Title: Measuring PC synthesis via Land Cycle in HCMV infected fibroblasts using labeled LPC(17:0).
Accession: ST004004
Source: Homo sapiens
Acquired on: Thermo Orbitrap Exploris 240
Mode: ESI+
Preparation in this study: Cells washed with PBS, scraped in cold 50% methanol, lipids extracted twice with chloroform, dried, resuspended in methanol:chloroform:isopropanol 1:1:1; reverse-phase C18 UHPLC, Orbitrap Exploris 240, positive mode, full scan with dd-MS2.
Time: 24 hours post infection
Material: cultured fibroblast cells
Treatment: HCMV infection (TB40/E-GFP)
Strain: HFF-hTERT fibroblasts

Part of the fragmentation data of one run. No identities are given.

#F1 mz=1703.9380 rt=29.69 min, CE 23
465.814[84]
506.040[94]
521.423[79]
605.751[84]
838.331[79]
884.366[100]
1544.797[98]

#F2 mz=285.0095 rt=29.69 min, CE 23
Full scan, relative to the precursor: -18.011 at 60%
95.856[20]
202.078[100]

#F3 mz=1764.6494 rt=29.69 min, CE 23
202.078[100]
208.694[24]
279.844[24]
281.111[26]
879.954[28]
1109.203[26]
1200.736[26]
1262.178[30]
1497.611[27]
1662.641[28]

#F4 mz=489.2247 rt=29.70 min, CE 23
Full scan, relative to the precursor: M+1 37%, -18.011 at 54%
57.993[8]
70.960[6]
81.889[8]
126.094[9]
129.108[7]
202.078[24]
489.225[100]

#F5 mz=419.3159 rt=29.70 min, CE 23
56.925[22]
88.978[24]
99.134[20]
107.058[19]
151.881[17]
202.078[100]
306.034[19]

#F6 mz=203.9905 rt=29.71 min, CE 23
58.899[15]
79.929[17]
202.078[87]
203.991[100]

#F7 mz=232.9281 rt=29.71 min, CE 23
50.932[23]
70.097[25]
78.884[24]
126.958[29]
202.078[100]
203.085[34]

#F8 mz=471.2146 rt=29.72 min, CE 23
52.417[18]
54.385[19]
55.575[17]
72.409[17]
116.109[17]
124.316[18]
151.249[18]
202.078[100]
211.468[17]
471.214[84]

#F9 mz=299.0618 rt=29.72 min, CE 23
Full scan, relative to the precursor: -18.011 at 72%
53.050[19]
64.083[23]
107.071[25]
193.081[21]
202.078[100]
225.129[26]
235.188[21]
248.844[23]

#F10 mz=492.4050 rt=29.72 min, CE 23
52.902[17]
54.996[17]
60.079[15]
60.939[16]
76.876[15]
202.078[100]
233.892[17]
422.676[19]
479.950[17]

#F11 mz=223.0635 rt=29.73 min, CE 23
64.062[13]
101.921[14]
202.078[68]
203.082[13]
223.064[100]

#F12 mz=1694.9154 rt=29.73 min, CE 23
159.100[21]
182.687[21]
184.623[24]
188.667[21]
202.078[100]
348.379[24]
394.759[23]
426.120[21]

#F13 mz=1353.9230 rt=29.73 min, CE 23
145.089[22]
202.078[100]
548.252[19]
912.973[25]
1115.699[25]
1330.905[22]

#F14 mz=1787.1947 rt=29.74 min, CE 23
157.219[27]
186.317[26]
202.078[100]
283.289[27]
316.118[32]
1011.154[26]
1094.053[28]
1188.972[26]
1293.242[28]
1586.415[33]

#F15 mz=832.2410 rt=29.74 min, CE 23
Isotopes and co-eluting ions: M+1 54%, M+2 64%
202.078[29]
221.085[12]
239.095[9]
281.051[10]
295.104[7]
299.063[19]
355.070[100]
359.029[8]
415.036[18]
429.091[11]

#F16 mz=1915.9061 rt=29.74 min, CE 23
155.757[29]
173.001[36]
197.622[31]
202.078[100]
249.541[32]
304.380[29]
330.257[31]
407.062[30]
441.697[32]
517.077[29]

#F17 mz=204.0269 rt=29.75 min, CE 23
158.815[15]
164.070[13]
202.077[76]
204.027[100]

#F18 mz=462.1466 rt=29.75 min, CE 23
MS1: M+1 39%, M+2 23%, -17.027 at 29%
52.419[19]
60.096[21]
70.715[21]
112.560[21]
114.127[22]
119.858[20]
122.411[20]
136.364[22]
190.487[21]
202.078[100]

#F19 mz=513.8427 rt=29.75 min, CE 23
147.087[20]
155.097[20]
202.077[100]
226.958[22]
495.329[23]

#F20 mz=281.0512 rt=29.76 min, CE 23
56.917[22]
67.090[20]
96.995[23]
113.040[22]
144.979[22]
199.798[26]
202.078[100]
203.083[25]
281.052[28]

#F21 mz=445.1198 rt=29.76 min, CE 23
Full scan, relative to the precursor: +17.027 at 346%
52.024[24]
171.121[25]
202.078[100]
217.977[22]
307.980[24]
359.028[56]

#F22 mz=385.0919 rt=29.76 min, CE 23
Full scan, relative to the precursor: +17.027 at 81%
51.044[15]
84.057[16]
84.982[19]
96.020[16]
163.159[15]
177.160[16]
202.078[56]
225.924[15]
240.159[16]
385.092[100]

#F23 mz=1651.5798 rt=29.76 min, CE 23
202.078[100]
275.245[22]
367.565[22]
414.852[21]
668.996[26]
747.625[21]
837.818[23]
1319.365[25]
1393.664[24]
1490.382[24]

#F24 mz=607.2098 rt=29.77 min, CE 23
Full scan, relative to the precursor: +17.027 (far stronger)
180.149[21]
202.078[100]
300.841[24]
335.160[26]

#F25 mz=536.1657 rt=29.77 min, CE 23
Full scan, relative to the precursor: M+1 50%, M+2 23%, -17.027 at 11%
73.057[15]
92.050[15]
202.078[100]
266.971[15]
281.051[19]
299.062[50]
378.364[17]
380.360[15]
415.036[33]
503.107[24]

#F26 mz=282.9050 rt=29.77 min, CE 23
88.978[26]
136.830[20]
148.128[19]
202.078[100]

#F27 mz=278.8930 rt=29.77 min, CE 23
69.060[24]
108.023[22]
110.877[26]
139.068[24]
202.078[100]

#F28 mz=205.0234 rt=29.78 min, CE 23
67.031[13]
83.908[12]
88.978[31]
152.838[10]
202.078[60]
205.023[100]

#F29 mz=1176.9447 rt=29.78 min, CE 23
202.078[100]
360.379[27]
377.205[22]
610.639[20]
666.945[22]
824.440[28]
834.294[21]
904.432[23]

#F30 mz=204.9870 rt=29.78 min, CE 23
88.978[17]
114.086[10]
202.078[47]
204.987[100]
